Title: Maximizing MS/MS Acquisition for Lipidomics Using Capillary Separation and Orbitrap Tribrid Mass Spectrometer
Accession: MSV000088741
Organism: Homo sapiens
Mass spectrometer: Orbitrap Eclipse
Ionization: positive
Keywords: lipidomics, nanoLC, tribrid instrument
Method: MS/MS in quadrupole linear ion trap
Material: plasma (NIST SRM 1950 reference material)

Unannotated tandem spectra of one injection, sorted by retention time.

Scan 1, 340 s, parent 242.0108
strong (>30%): 86.072 126.070 157.963 159.907 175.883 216.072
medium (5-30%): 57.911 114.061 163.932 214.016 234.043
weak (<5%): 54.924 56.962 68.936 81.034 84.077 98.976 100.037 100.938 102.054 115.963 130.091 142.146 144.911 158.933 168.995 199.996 224.205

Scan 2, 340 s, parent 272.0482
strong (>30%): 57.973 164.075
medium (5-30%): 57.021 71.067 81.057 84.074 85.062 94.987 102.053 123.057 125.038 128.056 142.015 145.035 153.009 164.860 202.084 212.952 215.962 225.870
weak (<5%): 61.963 67.036 189.958 203.000 221.865 226.261 228.873 230.055

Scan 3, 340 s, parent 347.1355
strong (>30%): 224.000
medium (5-30%): 80.949 90.950 102.105 102.988 123.051 123.995 142.012 142.908 202.114 204.040 205.071 206.078 222.969 246.136 247.161 290.821 291.193
weak (<5%): 83.043 86.090 95.058 144.855 189.025 220.905 224.940 227.025 230.894 278.862

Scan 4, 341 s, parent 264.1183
strong (>30%): 204.059 222.012
medium (5-30%): 102.104 123.096 206.041 246.095
weak (<5%): 56.995 81.107 87.057 97.006 101.029 114.898 141.967 143.072 144.060 202.039 219.954 221.186 247.097

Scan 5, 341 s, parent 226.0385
strong (>30%): 55.038 90.979
medium (5-30%): 72.971 84.973
weak (<5%): 56.925 69.080 81.052 95.042 107.075 121.103 203.970 209.040

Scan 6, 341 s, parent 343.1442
strong (>30%): 203.047 220.080
medium (5-30%): 70.962 73.053 73.919 80.947 84.000 89.005 90.996 98.941 102.129 123.118 130.124 144.050 144.924 158.967 163.065 163.917 202.051 216.023 221.068 222.176 302.139 326.324 326.862 327.179 328.018
weak (<5%): 123.971

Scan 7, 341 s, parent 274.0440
strong (>30%): 163.959 201.984 220.076
medium (5-30%): 57.025 73.971 84.032 84.967 86.065 91.107 99.028 99.997 123.124 147.066 173.950 204.158 218.114 230.049 232.927
weak (<5%): 119.994 128.103 129.871 141.078 142.041 142.917 169.854 214.249 214.846 248.878

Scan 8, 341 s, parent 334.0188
strong (>30%): 210.951
medium (5-30%): 80.963 121.017 122.942 163.962 193.065 228.968 265.908
weak (<5%): 90.978 99.023 102.034 102.863 136.114 165.078 168.089 173.988 197.074 201.781 202.098 218.095 232.906 243.837 257.095 273.162 274.019 313.924 316.135 318.696

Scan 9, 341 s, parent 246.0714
strong (>30%): 69.042 102.081 115.016 161.894 164.004 203.996 204.944
medium (5-30%): 54.903 73.016 83.032 84.113 85.046 97.083 99.067 101.084 113.916 141.062 145.045 145.998 159.946 173.922 176.124 189.024 190.044 202.205 217.989 222.007 222.979

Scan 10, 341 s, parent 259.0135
strong (>30%): 113.029 159.957 216.044
medium (5-30%): 84.064 85.985 99.013 101.975 126.003 128.860 129.978 157.945 158.985 163.981 168.024 170.026 176.090 201.172 201.950 202.943 203.944 213.900 214.268 241.913
weak (<5%): 56.894 95.035 114.095 186.206 232.259

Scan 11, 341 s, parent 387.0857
strong (>30%): 162.002 225.061 227.034 246.024 263.968
medium (5-30%): 73.046 91.004 99.021 123.077 142.993 149.090 164.046 171.949 174.019 217.951 220.053 221.139 222.872 223.228 226.070 239.172 240.051 241.042 244.879 263.258 298.149 299.102 300.988

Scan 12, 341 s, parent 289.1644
strong (>30%): 90.938 148.084 166.110
medium (5-30%): 99.085 220.929
weak (<5%): 54.968 202.061
